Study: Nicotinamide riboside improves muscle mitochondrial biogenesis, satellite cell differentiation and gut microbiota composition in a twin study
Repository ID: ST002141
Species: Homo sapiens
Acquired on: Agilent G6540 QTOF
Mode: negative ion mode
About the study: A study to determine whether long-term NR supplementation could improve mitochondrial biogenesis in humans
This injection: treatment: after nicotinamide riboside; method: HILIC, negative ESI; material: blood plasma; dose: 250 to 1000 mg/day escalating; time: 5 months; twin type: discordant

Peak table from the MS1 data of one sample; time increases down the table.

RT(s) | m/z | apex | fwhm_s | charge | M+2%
42 | 380.992 | 1.0e3 | 14 | - | -
42 | 574.999 | 1.0e3 | 10 | - | -
42 | 320.995 | 1.0e3 | 10 | - | -
42 | 670.998 | 1.0e3 | 7 | - | -
42 | 717.006 | 9.3e2 | 13 | - | -
42 | 283.000 | 9.3e2 | 17 | - | -
42 | 640.995 | 9.1e2 | 18 | - | -
42 | 753.010 | 8.6e2 | 4 | - | -
42 | 278.989 | 8.4e2 | 7 | - | -
42 | 733.009 | 1.2e3 | 10 | - | -
42 | 412.995 | 1.2e3 | 10 | - | -
42 | 609.001 | 1.2e3 | 9 | - | -
42 | 212.995 | 1.2e3 | 4 | - | -
42 | 667.004 | 9.9e2 | 12 | - | -
42 | 266.990 | 8.5e2 | 12 | - | -
43 | 362.995 | 1.1e3 | 21 | - | -
43 | 633.005 | 1.1e3 | 5 | - | -
43 | 933.003 | 8.4e2 | 9 | - | -
43 | 849.005 | 8.3e2 | 20 | - | -
43 | 915.006 | 8.3e2 | 15 | - | -
43 | 208.985 | 8.3e2 | 9 | - | -
43 | 178.881 | 1.0e3 | 9 | - | -
43 | 867.011 | 9.3e2 | 6 | - | -
43 | 897.007 | 8.3e2 | 37 | - | -
44 | 378.998 | 1.2e3 | 12 | - | -
44 | 754.993 | 1.1e3 | 8 | - | -
44 | 644.993 | 1.0e3 | 2 | - | -
44 | 779.007 | 9.7e2 | 9 | - | -
44 | 792.526 | 8.5e2 | 6 | 1 | -
44 | 1019.003 | 8.3e2 | 7 | - | -
45 | 312.992 | 1.2e3 | 13 | - | -
45 | 537.006 | 1.1e3 | 6 | - | -
45 | 781.007 | 1.1e3 | 46 | - | -
45 | 435.136 | 9.6e2 | 2 | - | -
45 | 911.005 | 9.0e2 | 15 | - | -
45 | 246.986 | 8.3e2 | 4 | - | -
45 | 286.994 | 1.2e3 | 4 | - | -
45 | 396.997 | 1.1e3 | 6 | - | -
45 | 566.997 | 1.0e3 | 6 | - | -
45 | 569.000 | 1.0e3 | 12 | - | -
45 | 761.004 | 8.6e2 | 33 | - | -
45 | 893.008 | 8.4e2 | 20 | - | -
45 | 246.984 | 8.3e2 | 6 | - | -
46 | 753.001 | 8.6e2 | 7 | - | -
46 | 119.036 | 8.2e2 | 17 | - | -
46 | 496.991 | 1.2e3 | 6 | - | -
46 | 596.997 | 9.5e2 | 5 | - | -
46 | 821.011 | 8.5e2 | 15 | - | -
46 | 673.008 | 8.3e2 | 7 | - | -
47 | 368.991 | 1.3e3 | 8 | - | -
47 | 274.994 | 9.9e2 | 10 | - | -
47 | 236.981 | 9.8e2 | 6 | - | -
47 | 697.012 | 9.7e2 | 6 | - | -
47 | 608.994 | 8.7e2 | 5 | - | -
47 | 949.009 | 8.7e2 | 19 | - | -
48 | 504.996 | 1.3e3 | 9 | - | -
48 | 412.991 | 9.1e2 | 9 | - | -
48 | 603.005 | 8.9e2 | 11 | - | -
48 | 861.001 | 8.8e2 | 6 | - | -
48 | 769.012 | 8.7e2 | 8 | - | -
48 | 498.993 | 1.0e3 | 6 | - | -
48 | 330.989 | 8.4e2 | 6 | - | -
49 | 494.991 | 9.0e2 | 6 | - | -
49 | 707.008 | 8.7e2 | 11 | - | -
50 | 560.993 | 1.1e3 | 6 | - | -
51 | 360.990 | 1.1e3 | 5 | - | -
51 | 582.994 | 1.0e3 | 2 | - | -
51 | 297.000 | 9.5e2 | 4 | - | -
51 | 366.988 | 9.5e2 | 6 | - | -
51 | 825.003 | 8.6e2 | 15 | - | -
51 | 574.995 | 8.4e2 | 6 | - | -
51 | 486.996 | 1.1e3 | 12 | - | -
51 | 302.988 | 1.1e3 | 6 | - | -
51 | 484.993 | 8.9e2 | 3 | - | -
52 | 421.000 | 1.1e3 | 3 | - | -
52 | 262.992 | 9.5e2 | 6 | - | -
52 | 386.997 | 8.5e2 | 5 | - | -
53 | 320.997 | 9.0e2 | 10 | - | -
53 | 392.995 | 9.9e2 | 4 | - | -
53 | 348.994 | 8.9e2 | 7 | - | -
54 | 505.004 | 1.3e3 | 11 | - | -
54 | 600.999 | 1.1e3 | 9 | - | -
54 | 412.998 | 9.9e2 | 4 | - | -
55 | 777.015 | 9.2e2 | 7 | - | -
55 | 653.005 | 8.3e2 | 3 | - | -
56 | 284.998 | 1.1e3 | 13 | - | -
56 | 718.998 | 1.0e3 | 6 | - | -
56 | 549.006 | 9.9e2 | 3 | - | -
56 | 575.002 | 8.5e2 | 2 | - | -
56 | 330.997 | 8.3e2 | 5 | - | -
56 | 510.996 | 9.7e2 | 9 | - | -
56 | 538.993 | 9.1e2 | 4 | - | -
56 | 773.579 | 8.4e2 | 4 | - | -
57 | 372.994 | 1.1e3 | 4 | - | -
57 | 473.005 | 1.1e3 | 5 | - | -
57 | 392.989 | 9.7e2 | 4 | - | -
57 | 815.551 | 1.2e3 | 4 | - | -
57 | 296.996 | 1.1e3 | 18 | - | -
57 | 921.007 | 8.3e2 | 25 | - | -
59 | 370.990 | 1.0e3 | 4 | - | -
59 | 609.000 | 9.9e2 | 13 | - | -
59 | 768.999 | 9.4e2 | 28 | - | -
59 | 765.001 | 8.3e2 | 5 | - | -
60 | 833.010 | 9.8e2 | 10 | - | -
60 | 711.002 | 9.7e2 | 23 | - | -
61 | 597.003 | 1.3e3 | 14 | - | -
61 | 733.011 | 1.2e3 | 7 | - | -
61 | 749.004 | 1.2e3 | 21 | - | -
61 | 693.003 | 1.2e3 | 9 | - | -
61 | 590.998 | 1.1e3 | 12 | - | -
61 | 420.991 | 1.1e3 | 7 | - | -
61 | 257.004 | 1.1e3 | 6 | - | -
61 | 649.000 | 1.1e3 | 9 | - | -
61 | 767.001 | 1.1e3 | 23 | - | -
61 | 777.005 | 1.0e3 | 21 | - | -
61 | 829.000 | 9.2e2 | 26 | - | -
61 | 811.007 | 8.9e2 | 16 | - | -
61 | 873.011 | 8.2e2 | 21 | - | -
62 | 645.004 | 1.3e3 | 9 | 1 | 106
62 | 356.992 | 1.3e3 | 7 | - | -
62 | 561.002 | 1.3e3 | 12 | - | -
62 | 348.998 | 1.3e3 | 7 | - | -
62 | 328.999 | 1.3e3 | 4 | - | -
62 | 252.993 | 1.2e3 | 8 | - | -
62 | 669.004 | 1.2e3 | 18 | - | -
62 | 424.992 | 1.2e3 | 20 | - | -
62 | 653.004 | 1.2e3 | 7 | - | -
62 | 709.003 | 1.2e3 | 24 | - | -
62 | 627.003 | 1.2e3 | 6 | - | -
62 | 661.008 | 1.2e3 | 3 | - | -
62 | 342.994 | 1.2e3 | 12 | - | -
62 | 518.993 | 1.2e3 | 15 | - | -
62 | 556.998 | 1.2e3 | 23 | - | -
62 | 771.007 | 1.1e3 | 60 | - | -
62 | 787.002 | 1.1e3 | 32 | - | -
62 | 312.993 | 1.1e3 | 10 | - | -
62 | 575.004 | 1.1e3 | 6 | - | -
62 | 753.009 | 1.1e3 | 20 | - | -
62 | 723.007 | 1.0e3 | 13 | - | -
62 | 589.000 | 1.0e3 | 12 | - | -
62 | 725.006 | 1.0e3 | 6 | - | -
62 | 731.003 | 1.0e3 | 103 | - | -
62 | 757.007 | 1.0e3 | 21 | - | -
62 | 857.007 | 1.0e3 | 7 | - | -
62 | 238.997 | 1.0e3 | 14 | - | -
62 | 204.991 | 9.9e2 | 5 | - | -
62 | 657.003 | 9.8e2 | 35 | 1 | -
62 | 266.990 | 9.7e2 | 6 | - | -
62 | 775.004 | 9.6e2 | 33 | - | -
62 | 278.990 | 9.6e2 | 24 | - | -
62 | 667.004 | 9.4e2 | 10 | - | -
62 | 791.004 | 9.2e2 | 46 | - | -
62 | 835.010 | 9.2e2 | 4 | - | -
62 | 773.002 | 9.0e2 | 24 | - | -
62 | 817.007 | 9.0e2 | 30 | - | -
62 | 877.007 | 8.9e2 | 21 | - | -
62 | 849.008 | 8.9e2 | 24 | - | -
62 | 829.011 | 8.8e2 | 10 | - | -
62 | 705.016 | 8.7e2 | 4 | - | -
62 | 767.011 | 8.7e2 | 10 | - | -
62 | 821.014 | 8.3e2 | 9 | - | -
62 | 891.007 | 8.3e2 | 14 | - | -
62 | 883.007 | 8.2e2 | 19 | - | -
62 | 797.000 | 8.2e2 | 20 | - | -
62 | 851.009 | 8.2e2 | 26 | - | -
62 | 474.998 | 1.3e3 | 8 | - | -
62 | 388.994 | 1.3e3 | 52 | - | -
62 | 477.162 | 1.3e3 | 2 | - | -
62 | 610.997 | 1.3e3 | 13 | - | -
62 | 528.999 | 1.3e3 | 18 | - | -
62 | 364.995 | 1.3e3 | 4 | - | -
62 | 537.000 | 1.3e3 | 38 | - | -
62 | 520.998 | 1.3e3 | 20 | - | -
62 | 250.993 | 1.2e3 | 7 | - | -
62 | 544.996 | 1.2e3 | 9 | - | -
62 | 801.006 | 1.2e3 | 15 | - | -
62 | 527.000 | 1.2e3 | 27 | - | -
62 | 190.994 | 1.2e3 | 3 | - | -
62 | 683.000 | 1.2e3 | 17 | - | -
62 | 460.998 | 1.2e3 | 31 | - | -
62 | 298.994 | 1.2e3 | 26 | - | -
62 | 476.994 | 1.2e3 | 7 | - | -
62 | 378.994 | 1.2e3 | 17 | - | -
62 | 617.001 | 1.2e3 | 28 | - | -
62 | 320.994 | 1.1e3 | 6 | - | -
62 | 626.997 | 1.1e3 | 20 | - | -
62 | 699.000 | 1.1e3 | 19 | - | -
62 | 685.001 | 1.1e3 | 37 | - | -
62 | 292.994 | 1.1e3 | 5 | - | -
62 | 933.006 | 1.1e3 | 15 | - | -
62 | 1033.992 | 1.0e3 | 36 | - | -
62 | 192.990 | 1.0e3 | 9 | - | -
62 | 428.999 | 1.0e3 | 7 | - | -
62 | 789.004 | 1.0e3 | 43 | - | -
62 | 603.004 | 9.9e2 | 4 | - | -
62 | 732.995 | 9.7e2 | 13 | - | -
62 | 288.998 | 9.6e2 | 3 | - | -
62 | 737.004 | 9.5e2 | 20 | - | -
62 | 795.002 | 9.3e2 | 26 | - | -
62 | 755.008 | 9.2e2 | 17 | - | -
62 | 982.996 | 9.1e2 | 13 | - | -
62 | 254.993 | 9.0e2 | 6 | - | -
62 | 209.004 | 8.9e2 | 7 | - | -
62 | 819.010 | 8.8e2 | 5 | - | -
62 | 168.990 | 8.7e2 | 15 | - | -
62 | 863.008 | 8.6e2 | 18 | - | -
62 | 717.516 | 8.6e2 | 3 | - | -
62 | 1035.008 | 8.4e2 | 31 | - | -
62 | 919.009 | 8.4e2 | 15 | - | -
62 | 881.007 | 8.3e2 | 27 | - | -
63 | 648.994 | 1.3e3 | 6 | - | -
63 | 430.995 | 1.3e3 | 25 | - | -
63 | 574.994 | 1.2e3 | 10 | - | -
63 | 412.991 | 1.2e3 | 8 | - | -
63 | 638.999 | 1.2e3 | 23 | - | -
63 | 280.989 | 1.2e3 | 10 | - | -
63 | 328.992 | 1.1e3 | 4 | - | -
63 | 707.000 | 1.1e3 | 6 | - | -
63 | 689.002 | 1.1e3 | 32 | - | -
63 | 666.998 | 1.1e3 | 23 | - | -
63 | 703.006 | 1.1e3 | 11 | - | -
63 | 747.003 | 1.0e3 | 21 | - | -
63 | 663.006 | 1.0e3 | 10 | - | -
63 | 793.002 | 1.0e3 | 30 | - | -
63 | 763.003 | 1.0e3 | 35 | - | -
63 | 785.004 | 1.0e3 | 27 | - | -
63 | 837.007 | 1.0e3 | 17 | - | -
63 | 715.002 | 9.8e2 | 29 | - | -
63 | 665.002 | 9.7e2 | 17 | - | -
63 | 634.992 | 9.4e2 | 6 | - | -
63 | 691.007 | 9.3e2 | 9 | - | -
63 | 769.012 | 8.9e2 | 4 | - | -
63 | 887.000 | 8.7e2 | 5 | - | -
63 | 222.999 | 8.5e2 | 4 | - | -
64 | 577.000 | 1.3e3 | 26 | - | -
64 | 663.001 | 1.2e3 | 40 | - | -
64 | 310.996 | 1.0e3 | 6 | - | -
64 | 674.999 | 9.8e2 | 32 | - | -
64 | 807.007 | 9.4e2 | 4 | - | -
64 | 959.012 | 8.9e2 | 3 | - | -
64 | 845.006 | 8.6e2 | 52 | - | -
65 | 643.004 | 1.2e3 | 10 | - | -
65 | 354.990 | 1.1e3 | 10 | - | -
65 | 561.000 | 9.7e2 | 42 | - | -
66 | 256.986 | 1.0e3 | 9 | - | -
66 | 119.036 | 8.2e2 | 17 | - | -
67 | 612.328 | 1.0e3 | 2 | - | -
67 | 717.003 | 8.9e2 | 34 | - | -
67 | 348.994 | 1.2e3 | 7 | - | -
67 | 590.992 | 8.7e2 | 9 | - | -
67 | 372.997 | 8.4e2 | 4 | - | -
68 | 496.991 | 1.1e3 | 18 | - | -
68 | 676.999 | 1.0e3 | 10 | - | -
68 | 364.992 | 1.0e3 | 8 | - | -
68 | 769.006 | 8.6e2 | 31 | - | -
68 | 653.000 | 1.1e3 | 46 | - | -
68 | 865.003 | 8.5e2 | 17 | - | -
69 | 721.002 | 1.1e3 | 18 | - | -
69 | 588.993 | 1.0e3 | 7 | - | -
69 | 765.002 | 1.0e3 | 20 | - | -
69 | 636.350 | 9.7e2 | 4 | - | -
69 | 292.988 | 9.7e2 | 25 | - | -
69 | 558.330 | 8.7e2 | 2 | - | -
69 | 729.007 | 8.3e2 | 11 | - | -
69 | 660.998 | 8.1e2 | 12 | - | -
70 | 556.315 | 1.2e3 | 2 | - | -
70 | 410.992 | 9.6e2 | 3 | - | -
70 | 739.002 | 9.2e2 | 7 | - | -
70 | 649.005 | 9.1e2 | 12 | - | -
70 | 813.010 | 9.0e2 | 24 | - | -
70 | 478.990 | 8.4e2 | 5 | - | -
70 | 634.334 | 1.3e3 | 4 | - | -
70 | 496.999 | 9.8e2 | 4 | - | -
70 | 466.993 | 9.4e2 | 6 | - | -
70 | 360.988 | 9.3e2 | 5 | - | -
70 | 783.002 | 8.8e2 | 18 | - | -
70 | 779.003 | 8.4e2 | 14 | - | -
71 | 629.003 | 1.0e3 | 28 | - | -
71 | 526.987 | 9.6e2 | 6 | - | -
71 | 664.998 | 9.3e2 | 9 | - | -
71 | 307.000 | 1.2e3 | 6 | - | -
71 | 863.008 | 9.0e2 | 6 | - | -
72 | 372.995 | 1.0e3 | 8 | - | -
72 | 643.002 | 9.9e2 | 7 | - | -
72 | 492.995 | 9.4e2 | 15 | - | -
72 | 412.992 | 8.5e2 | 7 | - | -
72 | 697.015 | 8.4e2 | 4 | - | -
73 | 668.999 | 9.9e2 | 13 | - | -
73 | 416.994 | 9.9e2 | 4 | - | -
73 | 672.996 | 8.3e2 | 10 | - | -
73 | 694.998 | 1.3e3 | 22 | - | -
73 | 314.991 | 1.3e3 | 9 | - | -
73 | 322.996 | 1.2e3 | 15 | - | -
73 | 555.005 | 9.8e2 | 9 | - | -
73 | 474.991 | 9.7e2 | 17 | - | -
73 | 589.000 | 8.6e2 | 15 | - | -
73 | 242.989 | 8.5e2 | 9 | - | -
74 | 462.995 | 1.0e3 | 9 | - | -
74 | 705.002 | 8.9e2 | 15 | - | -
74 | 352.996 | 8.4e2 | 12 | - | -
75 | 614.345 | 1.2e3 | 3 | - | -
75 | 544.996 | 1.0e3 | 4 | - | -
75 | 572.993 | 9.9e2 | 6 | - | -
75 | 296.997 | 9.9e2 | 17 | - | -
75 | 474.996 | 9.1e2 | 6 | - | -
75 | 291.007 | 1.1e3 | 10 | - | -
75 | 594.996 | 1.1e3 | 19 | - | -
75 | 656.319 | 1.1e3 | 4 | - | -
75 | 378.998 | 1.1e3 | 18 | - | -
75 | 316.989 | 9.7e2 | 12 | - | -
75 | 625.004 | 9.1e2 | 10 | - | -
75 | 775.008 | 8.6e2 | 13 | - | -
76 | 558.331 | 1.2e3 | 6 | - | -
76 | 466.999 | 1.1e3 | 6 | - | -
76 | 883.009 | 8.7e2 | 7 | - | -
76 | 508.343 | 9.7e2 | 2 | - | -
76 | 759.013 | 9.2e2 | 5 | - | -
77 | 463.001 | 1.1e3 | 20 | - | -
77 | 348.995 | 1.0e3 | 7 | - | -
77 | 648.998 | 1.0e3 | 24 | - | -
78 | 711.005 | 1.1e3 | 29 | - | -
78 | 573.000 | 1.1e3 | 14 | - | -
78 | 506.326 | 1.0e3 | 3 | - | -
78 | 586.315 | 8.9e2 | 4 | - | -
78 | 484.998 | 1.3e3 | 31 | - | -
78 | 439.002 | 1.2e3 | 10 | - | -
78 | 593.001 | 1.1e3 | 30 | - | -
78 | 725.002 | 1.1e3 | 55 | - | -
78 | 634.999 | 1.0e3 | 22 | - | -
79 | 508.997 | 1.2e3 | 10 | - | -
79 | 424.990 | 1.2e3 | 4 | - | -
79 | 259.001 | 1.1e3 | 39 | - | -
79 | 364.993 | 1.1e3 | 13 | - | -
79 | 613.006 | 1.1e3 | 6 | - | -
79 | 504.309 | 1.1e3 | 2 | - | -
79 | 669.005 | 1.0e3 | 17 | - | -
80 | 334.995 | 1.3e3 | 4 | - | -
80 | 476.998 | 1.1e3 | 20 | - | -
80 | 640.996 | 1.1e3 | 6 | - | -
80 | 291.001 | 1.1e3 | 10 | - | -
80 | 526.993 | 1.1e3 | 9 | - | -
80 | 599.005 | 1.0e3 | 8 | - | -
80 | 867.010 | 8.4e2 | 13 | - | -
81 | 1554.995 | 1.2e3 | 3 | 1 | 65
81 | 373.001 | 1.2e3 | 21 | - | -
81 | 570.998 | 1.1e3 | 14 | - | -
81 | 821.009 | 1.0e3 | 20 | - | -
81 | 514.998 | 9.7e2 | 19 | - | -
81 | 677.001 | 9.4e2 | 32 | 1 | -
81 | 664.998 | 9.3e2 | 13 | - | -
81 | 679.009 | 8.9e2 | 12 | - | -
81 | 520.999 | 8.8e2 | 8 | - | -
81 | 346.996 | 1.2e3 | 17 | - | -
81 | 597.002 | 1.1e3 | 40 | - | -
81 | 545.003 | 9.9e2 | 9 | - | -
81 | 543.004 | 9.9e2 | 4 | - | -
81 | 639.000 | 9.1e2 | 43 | - | -
81 | 715.011 | 9.1e2 | 6 | - | -
81 | 284.991 | 8.2e2 | 7 | - | -
82 | 468.995 | 1.2e3 | 10 | - | -
82 | 737.000 | 9.4e2 | 21 | - | -
82 | 352.998 | 9.2e2 | 12 | - | -
82 | 733.005 | 8.7e2 | 17 | - | -
82 | 462.994 | 8.6e2 | 12 | - | -
82 | 723.003 | 8.6e2 | 12 | - | -
82 | 659.003 | 8.4e2 | 18 | - | -
82 | 392.992 | 1.0e3 | 21 | - | -
82 | 502.993 | 9.8e2 | 7 | - | -
82 | 532.299 | 8.6e2 | 7 | - | -
83 | 414.997 | 1.1e3 | 20 | - | -
83 | 807.006 | 9.6e2 | 21 | - | -
83 | 571.004 | 8.4e2 | 4 | - | -
84 | 526.318 | 1.1e3 | 3 | - | -
84 | 280.986 | 1.0e3 | 17 | - | -
84 | 499.001 | 9.4e2 | 16 | - | -
84 | 712.997 | 9.4e2 | 7 | - | -
84 | 493.004 | 9.1e2 | 6 | - | -
84 | 466.998 | 1.2e3 | 25 | - | -
84 | 577.004 | 1.0e3 | 10 | - | -
84 | 707.001 | 9.1e2 | 48 | - | -
84 | 657.001 | 8.9e2 | 13 | - | -
84 | 494.997 | 8.6e2 | 14 | - | -
85 | 516.999 | 1.2e3 | 21 | - | -
85 | 382.997 | 1.2e3 | 27 | - | -
85 | 646.998 | 1.2e3 | 26 | - | -
85 | 508.989 | 1.1e3 | 9 | - | -
85 | 644.998 | 9.1e2 | 20 | - | -
85 | 627.000 | 8.8e2 | 14 | - | -
86 | 487.002 | 1.3e3 | 21 | - | -
86 | 436.991 | 1.1e3 | 16 | - | -
86 | 537.001 | 1.0e3 | 29 | - | -
86 | 496.997 | 9.3e2 | 12 | - | -
86 | 649.007 | 9.3e2 | 4 | - | -
86 | 312.990 | 9.3e2 | 17 | - | -
86 | 877.011 | 9.3e2 | 11 | - | -
86 | 803.007 | 8.8e2 | 10 | - | -
86 | 715.003 | 8.5e2 | 7 | - | -
86 | 380.997 | 1.3e3 | 10 | - | -
86 | 230.989 | 1.1e3 | 8 | - | -
86 | 448.995 | 1.1e3 | 39 | - | -
